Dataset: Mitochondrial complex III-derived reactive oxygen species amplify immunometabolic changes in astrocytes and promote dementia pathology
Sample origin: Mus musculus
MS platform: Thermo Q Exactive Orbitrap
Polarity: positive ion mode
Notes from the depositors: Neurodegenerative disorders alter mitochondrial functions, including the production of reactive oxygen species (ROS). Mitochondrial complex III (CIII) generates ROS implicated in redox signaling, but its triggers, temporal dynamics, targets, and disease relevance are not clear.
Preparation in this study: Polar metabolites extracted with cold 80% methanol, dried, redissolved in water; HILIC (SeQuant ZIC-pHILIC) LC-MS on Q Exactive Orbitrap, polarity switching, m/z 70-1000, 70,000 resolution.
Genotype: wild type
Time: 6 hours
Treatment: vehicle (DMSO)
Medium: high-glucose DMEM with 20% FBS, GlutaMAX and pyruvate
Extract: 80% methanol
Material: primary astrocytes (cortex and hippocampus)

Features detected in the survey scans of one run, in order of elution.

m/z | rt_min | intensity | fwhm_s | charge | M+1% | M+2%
326.305 | 1.88 | 6.4e4 | 10 | - | - | -
404.219 | 1.88 | 6.0e4 | 15 | - | - | -
610.182 | 1.88 | 5.0e4 | 8 | - | - | -
717.589 | 1.88 | 5.0e4 | 10 | - | - | -
753.522 | 1.88 | 4.8e4 | 11 | - | - | -
673.526 | 1.88 | 4.3e4 | 11 | - | - | -
418.243 | 1.88 | 4.2e4 | 13 | - | - | -
119.085 | 1.88 | 4.0e4 | 17 | - | - | -
788.547 | 1.88 | 3.8e4 | 12 | - | - | -
267.122 | 1.90 | 4.8e5 | 15 | 1 | 13 | -
285.133 | 1.90 | 3.8e5 | 15 | - | - | -
675.542 | 1.90 | 2.3e5 | 15 | 1 | 38 | -
243.182 | 1.90 | 1.5e5 | 20 | 2 | 35 | -
725.555 | 1.90 | 1.3e5 | 15 | 1 | 38 | -
445.245 | 1.90 | 8.2e4 | 15 | - | - | -
442.336 | 1.90 | 6.6e4 | 15 | - | - | -
184.073 | 1.90 | 6.6e4 | 17 | - | - | -
723.539 | 1.90 | 5.5e4 | 16 | - | - | -
170.117 | 1.90 | 4.3e4 | 18 | - | - | -
255.195 | 1.90 | 4.3e4 | 13 | - | - | -
834.527 | 1.90 | 3.8e4 | 11 | - | - | -
387.192 | 1.92 | 1.3e5 | 16 | 1 | 31 | -
442.315 | 1.92 | 9.7e4 | 12 | - | - | -
435.213 | 1.92 | 7.9e4 | 15 | - | - | -
429.248 | 1.92 | 4.7e4 | 10 | - | - | -
762.530 | 1.92 | 4.0e4 | 16 | - | - | -
388.316 | 1.92 | 3.8e4 | 10 | - | - | -
446.274 | 1.92 | 3.7e4 | 16 | - | - | -
323.184 | 1.94 | 1.1e5 | 16 | - | - | -
485.357 | 1.94 | 1.1e5 | 18 | 1 | 30 | -
358.221 | 1.94 | 9.7e4 | 21 | - | - | -
230.175 | 1.94 | 8.9e4 | 12 | - | - | -
296.258 | 1.94 | 7.8e4 | 20 | - | - | -
298.273 | 1.94 | 5.1e4 | 10 | - | - | -
314.268 | 1.94 | 3.9e4 | 11 | - | - | -
367.268 | 1.96 | 5.9e4 | 11 | - | - | -
280.263 | 1.96 | 5.3e4 | 11 | - | - | -
172.169 | 1.96 | 5.2e4 | 22 | - | - | -
430.279 | 1.96 | 4.7e4 | 17 | - | - | -
188.128 | 1.96 | 4.2e4 | 30 | - | - | -
181.122 | 1.96 | 3.8e4 | 20 | - | - | -
419.239 | 1.98 | 2.5e5 | 20 | 1 | 21 | -
309.159 | 1.98 | 2.1e5 | 12 | 1 | 21 | -
384.295 | 1.98 | 1.9e5 | 13 | 1 | 24 | -
288.253 | 1.98 | 1.2e5 | 19 | - | - | -
195.138 | 1.98 | 7.0e4 | 10 | - | - | -
143.118 | 1.98 | 6.5e4 | 40 | - | - | -
572.335 | 1.98 | 5.3e4 | 14 | - | - | -
367.212 | 1.98 | 4.2e4 | 11 | - | - | -
170.128 | 2.00 | 1.1e5 | 32 | - | - | -
466.174 | 2.00 | 7.9e4 | 14 | - | - | -
213.148 | 2.00 | 7.9e4 | 15 | - | - | -
349.232 | 2.00 | 5.8e4 | 10 | - | - | -
509.379 | 2.00 | 5.2e4 | 25 | - | - | -
197.153 | 2.00 | 4.7e4 | 15 | - | - | -
309.226 | 2.03 | 3.1e5 | 12 | 1 | 18 | -
291.179 | 2.03 | 2.6e5 | 12 | 1 | 18 | -
228.195 | 2.03 | 1.9e5 | 21 | - | - | -
326.253 | 2.03 | 1.8e5 | 12 | 1 | 18 | -
308.206 | 2.03 | 1.1e5 | 12 | - | - | -
288.289 | 2.03 | 9.6e4 | 26 | - | - | -
313.161 | 2.03 | 9.4e4 | 12 | - | - | -
336.237 | 2.03 | 7.8e4 | 12 | - | - | -
207.159 | 2.03 | 7.5e4 | 14 | - | - | -
128.070 | 2.03 | 4.9e4 | 300 | - | - | -
423.274 | 2.03 | 4.2e4 | 19 | - | - | -
379.248 | 2.05 | 9.5e4 | 20 | - | - | -
530.287 | 2.05 | 7.8e4 | 21 | - | - | -
401.261 | 2.05 | 5.0e4 | 20 | - | - | -
214.180 | 2.05 | 4.0e4 | 15 | - | - | -
652.410 | 2.07 | 1.9e5 | 19 | - | - | -
696.436 | 2.07 | 9.8e4 | 17 | - | - | -
330.263 | 2.07 | 8.8e4 | 15 | - | - | -
123.080 | 2.07 | 7.8e4 | 21 | - | - | -
285.094 | 2.07 | 7.4e4 | 16 | - | - | -
429.376 | 2.07 | 4.8e4 | 19 | - | - | -
213.113 | 2.07 | 3.7e4 | 80 | - | - | -
251.185 | 2.09 | 3.9e5 | 11 | 1 | 13 | -
572.370 | 2.09 | 1.0e5 | 25 | - | - | -
218.153 | 2.09 | 7.2e4 | 15 | - | - | -
313.236 | 2.09 | 4.9e4 | 15 | - | - | -
295.226 | 2.09 | 4.8e4 | 12 | - | - | -
371.290 | 2.09 | 4.1e4 | 9 | - | - | -
185.114 | 2.09 | 4.1e4 | 5 | - | - | -
608.384 | 2.11 | 3.0e5 | 16 | 1 | 34 | -
448.341 | 2.11 | 1.6e5 | 20 | 1 | 25 | -
494.360 | 2.11 | 1.3e5 | 24 | - | - | -
570.354 | 2.11 | 1.2e5 | 21 | 1 | 43 | -
506.360 | 2.11 | 1.1e5 | 20 | - | - | -
550.386 | 2.11 | 7.2e4 | 23 | - | - | -
357.235 | 2.11 | 6.0e4 | 20 | - | - | -
446.325 | 2.11 | 5.9e4 | 20 | - | - | -
140.107 | 2.11 | 4.1e4 | 52 | - | - | -
564.358 | 2.13 | 4.4e5 | 15 | 1 | 25 | 7
401.345 | 2.13 | 2.5e5 | 21 | - | - | -
230.211 | 2.13 | 2.3e5 | 12 | 1 | 13 | -
428.373 | 2.13 | 1.6e5 | 21 | - | - | -
653.413 | 2.13 | 6.3e4 | 17 | - | - | -
412.341 | 2.13 | 6.0e4 | 19 | - | - | -
450.357 | 2.13 | 5.4e4 | 16 | - | - | -
